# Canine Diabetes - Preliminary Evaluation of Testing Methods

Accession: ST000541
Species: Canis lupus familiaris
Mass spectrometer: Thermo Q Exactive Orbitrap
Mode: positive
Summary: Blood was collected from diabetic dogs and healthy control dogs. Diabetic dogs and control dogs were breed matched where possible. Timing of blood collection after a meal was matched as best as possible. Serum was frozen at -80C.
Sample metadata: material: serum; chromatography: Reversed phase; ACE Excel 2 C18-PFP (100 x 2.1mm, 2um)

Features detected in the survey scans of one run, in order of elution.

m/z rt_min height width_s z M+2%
148.0965 1.75 3.3e5 4 - -
259.0917 1.77 1.2e6 2 1 -
143.5390 1.77 7.7e5 3 - -
229.9740 1.77 6.0e5 4 1 7
123.0258 1.77 6.0e5 4 - -
109.0284 1.77 5.4e5 4 - -
111.5311 1.77 5.3e5 4 - -
100.0231 1.77 5.2e5 3 - -
120.5363 1.77 4.6e5 3 - -
208.0633 1.77 4.3e5 3 - -
178.5414 1.77 4.2e5 3 2 -
232.0122 1.77 3.9e5 3 - -
214.0017 1.77 3.8e5 4 - -
270.9997 1.77 3.7e5 3 1 -
190.0818 1.77 3.6e5 4 - -
146.0416 1.77 3.4e5 4 - -
189.0866 1.77 2.0e5 3 - -
169.5362 1.77 1.9e5 3 - -
84.0443 1.77 6.3e5 4 1 -
114.0206 1.77 2.8e5 4 - -
135.0356 1.77 2.5e5 4 - -
185.0302 1.77 2.2e5 3 - -
125.5285 1.78 3.3e5 4 - -
145.1332 1.78 2.2e5 4 - -
114.0661 1.79 4.9e5 11 - -
226.0792 1.79 3.5e5 3 1 -
142.0973 1.79 9.5e5 3 1 -
129.0547 1.82 3.4e5 60 - -
200.0913 1.82 4.2e5 4 - -
110.0600 1.82 1.8e5 3 - -
150.0544 1.84 5.2e5 3 1 -
154.0472 1.85 9.5e5 4 1 -
115.0284 1.85 2.8e5 4 - -
177.1230 1.85 2.5e5 4 - -
129.0180 1.87 3.2e5 4 - -
145.5126 1.87 2.9e5 4 - -
210.0604 1.87 4.0e5 4 - -
215.0156 1.87 2.2e5 4 - -
147.0286 1.87 2.0e5 4 - -
147.0761 1.88 2.4e5 3 - -
195.9583 1.90 2.6e5 18 - -
121.0719 1.90 2.3e5 16 - -
175.1073 1.91 1.7e5 3 - -
172.9425 1.94 2.5e5 17 - -
128.0704 1.95 9.8e5 4 1 -
109.0760 1.95 2.8e5 4 - -
295.0654 1.96 3.3e5 3 1 -
152.0703 1.96 8.2e5 3 1 -
138.0427 1.96 2.3e5 4 - -
131.0813 2.02 3.5e5 4 - -
161.0239 2.02 3.4e5 3 - -
121.0318 2.03 1.7e5 3 - -
113.0309 2.07 6.0e5 4 - -
189.0065 2.08 7.4e5 3 1 -
204.9789 2.08 6.5e5 3 1 5
188.0913 2.08 3.3e5 3 1 -
124.0505 2.08 9.7e5 4 1 -
207.0171 2.08 3.0e5 3 - -
143.0580 2.08 2.4e5 3 - -
110.5282 2.08 1.8e5 3 - -
280.0896 2.08 6.9e5 3 1 -
122.0361 2.08 6.9e5 3 - -
105.0546 2.08 5.0e5 3 - -
127.0365 2.08 3.6e5 3 - -
133.0331 2.08 2.1e5 3 - -
485.1981 2.11 9.1e5 2 1 5
182.0299 2.13 1.6e5 3 - -
142.0858 2.16 8.9e5 3 1 -
138.0522 2.16 5.2e5 3 - -
477.1691 2.16 2.9e5 2 1 -
98.0599 2.16 2.6e5 4 - -
100.0392 2.16 2.1e5 2 - -
250.0791 2.17 1.1e6 2 1 -
190.1178 2.17 2.5e5 3 - -
203.1383 2.18 1.9e5 4 - -
154.0469 2.18 6.8e5 4 - -
176.0655 2.18 2.0e5 4 - -
144.9918 2.18 1.9e5 42 - -
216.0538 2.18 4.1e5 3 - -
224.0583 2.18 2.3e5 4 - -
263.1957 2.18 1.8e5 2 - -
171.1487 2.18 1.8e5 82 - -
133.0990 2.19 1.3e6 4 - -
232.0262 2.19 1.9e5 3 - -
242.0812 2.19 4.8e5 4 1 -
152.0314 2.19 2.6e5 4 - -
134.1052 2.20 1.3e6 4 1 -
70.0126 2.20 9.2e5 3 - -
143.1179 2.20 2.7e5 7 - -
146.0809 2.22 6.4e5 4 1 -
100.0392 2.22 2.5e5 15 - -
160.1331 2.22 1.8e5 5 - -
146.1173 2.22 1.3e6 4 1 -
127.0388 2.23 2.5e5 11 - -
221.0915 2.23 2.4e5 3 - -
108.5125 2.25 7.4e5 3 - -
174.9911 2.25 3.3e5 3 - -
202.9858 2.25 2.5e5 3 - -
117.5178 2.25 8.6e5 3 - -
129.0258 2.25 4.3e5 3 - -
119.0338 2.25 3.3e5 4 - -
105.0367 2.25 2.4e5 3 - -
213.9789 2.25 2.0e5 3 - -
120.0203 2.26 8.0e5 3 - -
198.0072 2.26 1.9e5 3 - -
141.0155 2.26 1.9e5 4 - -
487.1776 2.27 3.5e5 2 1 -
84.0808 2.27 2.0e5 5 - -
140.0229 2.27 3.6e5 3 - -
266.0740 2.28 4.3e5 4 - -
113.0708 2.29 7.4e5 4 1 -
87.0441 2.29 9.4e5 4 1 -
153.0632 2.29 7.6e5 3 1 -
122.5379 2.29 1.8e5 4 - -
176.0514 2.29 1.7e5 2 2 -
101.5229 2.29 6.8e5 4 - -
105.0546 2.29 6.8e5 3 - -
113.0309 2.30 1.2e6 4 - -
133.0332 2.30 1.0e6 3 - -
204.9789 2.30 6.0e5 4 1 5
144.5411 2.30 4.6e5 3 - -
149.0182 2.30 2.1e5 4 - -
189.0066 2.30 1.3e6 4 1 -
207.0171 2.30 4.5e5 4 - -
184.0277 2.30 1.6e5 4 - -
169.0580 2.34 2.2e5 4 - -
147.0761 2.35 1.3e6 4 1 -
129.0656 2.35 7.8e5 4 1 -
83.0216 2.39 2.7e5 10 - -
164.9479 2.41 1.9e5 17 - -
166.9860 2.41 1.9e5 10 - -
135.9452 2.42 2.8e5 267 - -
139.9820 2.43 8.9e5 310 - -
203.1385 2.43 7.6e5 4 - -
88.0757 2.44 2.7e5 278 - -
70.0125 2.45 9.7e5 14 - -
96.1591 2.45 8.3e5 2 - -
143.9585 2.45 1.8e5 75 - -
164.1466 2.45 1.6e5 2 - -
140.1514 2.46 2.3e5 2 - -
116.0526 2.46 2.0e5 95 - -
176.0657 2.46 3.7e5 5 - -
126.0551 2.46 1.6e5 1 - -
70.0126 2.47 9.4e5 1 - -
216.0536 2.47 7.7e5 5 - -
263.1957 2.47 5.0e5 3 - -
347.1477 2.47 3.6e5 3 - -
73.0282 2.47 2.8e5 4 - -
234.0642 2.47 2.1e5 4 - -
110.0086 2.47 2.0e5 203 - -
232.0263 2.47 3.1e5 5 - -
87.0934 2.47 2.2e5 2 - -
176.0906 2.47 1.8e5 1 - -
137.1183 2.47 6.6e5 4 - -
432.2363 2.48 2.5e5 3 - -
155.0862 2.48 5.8e5 4 - -
75.0311 2.48 4.5e5 3 - -
81.5206 2.48 8.2e5 16 - -
114.0662 2.49 2.8e5 51 - -
86.0762 2.49 1.7e5 2 - -
188.0539 2.49 9.1e5 4 - -
160.1030 2.49 3.1e5 4 - -
126.9896 2.49 1.7e5 300 - -
81.5206 2.50 8.2e5 1 - -
139.9631 2.50 4.0e5 299 - -
100.0392 2.50 2.6e5 192 - -
169.0598 2.50 2.4e5 5 - -
86.1165 2.50 1.9e5 4 - -
83.0603 2.50 9.7e5 9 - -
143.9585 2.50 1.7e5 197 - -
135.1094 2.51 1.8e5 4 - -
131.9411 2.51 4.2e5 2 - -
79.5195 2.51 2.3e5 30 - -
169.0967 2.52 2.4e5 4 - -
123.0549 2.53 4.8e5 6 - -
130.0861 2.60 1.7e5 9 - -
146.1173 2.61 1.7e5 5 - -
273.1074 2.62 2.0e5 4 1 -
294.1538 2.64 4.3e5 5 1 -
110.0600 2.65 1.7e5 8 - -
111.0440 2.69 1.6e5 206 - -
144.1017 2.72 1.6e5 10 - -
113.1072 2.73 1.7e5 6 - -
113.0344 2.76 1.7e5 6 - -
259.1114 2.81 6.5e5 4 1 -
280.0897 2.81 3.7e5 4 1 -
121.0395 2.83 6.4e5 4 1 -
116.1069 2.87 2.2e5 7 - -
114.0549 2.91 6.3e5 6 1 -
127.0388 2.93 2.8e5 215 - -
85.0284 2.93 3.1e5 46 - -
294.1538 2.94 8.2e5 5 1 -
188.1277 2.94 3.3e5 5 - -
129.0656 2.96 8.0e5 5 - -
194.0841 2.99 2.4e5 4 - -
151.0388 3.00 1.1e6 4 1 -
156.0652 3.11 2.4e5 5 - -
153.0519 3.16 3.6e5 7 - -
194.0840 3.30 2.1e5 4 - -
79.5195 3.32 1.6e5 20 - -
